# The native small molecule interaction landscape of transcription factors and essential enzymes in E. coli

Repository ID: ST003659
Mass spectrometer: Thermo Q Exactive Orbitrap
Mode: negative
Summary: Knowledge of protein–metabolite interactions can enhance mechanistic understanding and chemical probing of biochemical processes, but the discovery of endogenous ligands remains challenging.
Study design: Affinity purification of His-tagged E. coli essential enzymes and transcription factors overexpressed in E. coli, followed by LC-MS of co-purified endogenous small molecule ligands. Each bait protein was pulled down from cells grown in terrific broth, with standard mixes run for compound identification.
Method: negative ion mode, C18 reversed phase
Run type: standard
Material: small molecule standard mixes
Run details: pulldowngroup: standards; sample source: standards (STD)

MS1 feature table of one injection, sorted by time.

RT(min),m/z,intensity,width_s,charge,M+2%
1.66,214.987,1.0e4,14,-,-
1.66,224.964,7.5e3,31,-,-
1.66,538.830,4.3e3,13,-,-
1.68,422.849,7.1e3,21,-,-
1.68,173.830,6.7e3,68,-,-
1.68,404.840,6.2e3,32,-,-
1.68,276.944,5.1e3,7,-,-
1.70,271.835,8.4e3,60,-,-
1.70,171.065,8.3e3,71,-,-
1.70,277.129,6.6e3,4,-,-
1.70,402.917,5.6e3,12,-,-
1.70,446.790,5.5e3,21,-,-
1.70,164.998,5.4e3,30,-,-
1.70,257.910,5.0e3,12,-,-
1.70,212.937,3.9e3,8,-,-
1.72,164.047,4.5e4,6,-,-
1.72,245.103,2.4e4,33,-,-
1.72,308.844,1.1e4,68,-,-
1.72,372.869,8.3e3,50,-,-
1.72,390.860,6.0e3,4,-,-
1.72,400.829,5.4e3,12,-,-
1.72,312.883,5.4e3,19,-,-
1.72,454.856,4.6e3,8,-,-
1.72,282.892,4.3e3,7,-,-
1.72,312.095,4.0e3,6,-,-
1.74,228.871,9.1e3,61,-,-
1.74,394.854,8.5e3,69,-,-
1.74,402.006,5.3e3,26,-,-
1.74,763.288,5.0e3,10,-,-
1.74,187.060,4.7e3,22,-,-
1.74,190.858,4.3e3,7,-,-
1.74,301.024,3.7e3,16,-,-
1.75,256.998,3.3e4,4,-,-
1.75,386.956,3.1e4,4,-,-
1.75,318.873,2.8e4,72,-,-
1.75,245.939,1.5e4,4,-,-
1.75,287.882,1.1e4,6,-,-
1.75,370.978,1.1e4,6,-,-
1.75,289.879,9.6e3,6,-,-
1.77,434.220,6.3e3,41,-,-
1.77,247.118,5.6e3,37,-,-
1.77,423.872,5.5e3,10,-,-
1.79,181.050,5.3e4,7,-,-
1.79,308.993,2.8e4,8,-,-
1.79,265.003,2.7e4,7,-,-
1.79,180.042,2.2e4,7,-,-
1.79,221.851,9.0e3,70,-,-
1.79,269.838,8.1e3,61,-,-
1.79,438.951,7.1e3,6,-,-
1.79,366.896,5.2e3,14,-,-
1.81,384.864,5.5e3,12,-,-
1.83,372.888,6.3e3,24,-,-
1.83,303.145,4.8e3,9,-,-
1.85,248.877,1.7e4,54,-,-
1.85,238.900,1.5e4,71,-,-
1.85,275.009,1.4e4,9,-,-
1.85,243.087,1.0e4,41,-,-
1.85,255.196,6.7e3,57,-,-
1.85,294.910,5.5e3,12,-,-
1.87,346.961,4.6e4,6,-,-
1.87,246.881,1.2e4,68,-,-
1.87,318.966,1.2e4,6,-,-
1.87,189.007,9.7e3,4,-,-
1.87,320.961,9.0e3,4,-,-
1.87,330.983,8.0e3,4,-,-
1.87,270.874,7.7e3,51,-,-
1.87,230.904,6.4e3,64,-,-
1.88,273.029,8.3e3,29,-,-
1.88,412.850,8.2e3,6,-,-
1.88,323.885,6.3e3,24,-,-
1.88,538.808,5.9e3,8,-,-
1.88,178.902,5.0e3,42,-,-
1.88,193.993,4.9e3,13,-,-
1.90,167.143,5.0e3,11,-,-
1.90,170.067,4.7e3,17,-,-
1.92,383.192,7.0e3,4,-,-
1.92,216.966,4.8e3,17,-,-
1.92,189.076,4.5e3,8,-,-
1.92,240.977,4.2e3,11,-,-
1.94,387.868,6.9e3,22,-,-
1.94,474.826,6.6e3,8,-,-
1.94,217.850,5.7e3,8,-,-
1.96,326.864,1.6e4,57,-,-
1.96,310.887,1.4e4,48,-,-
1.96,330.887,8.0e3,47,-,-
1.96,182.961,7.3e3,47,-,-
1.96,312.883,6.5e3,27,-,-
1.96,297.080,6.4e3,8,-,-
1.96,454.856,6.2e3,26,-,-
1.98,316.877,2.4e4,75,-,-
1.98,195.065,1.1e4,17,-,-
1.98,450.844,8.1e3,38,-,-
1.98,209.045,6.0e3,17,-,-
1.98,282.929,5.9e3,32,-,-
1.98,584.801,5.8e3,6,-,-
1.98,319.872,5.4e3,17,-,-
1.98,297.243,5.3e3,14,-,-
1.98,438.879,4.0e3,7,-,-
1.99,199.097,7.0e4,7,1,-
1.99,300.895,1.0e4,47,-,-
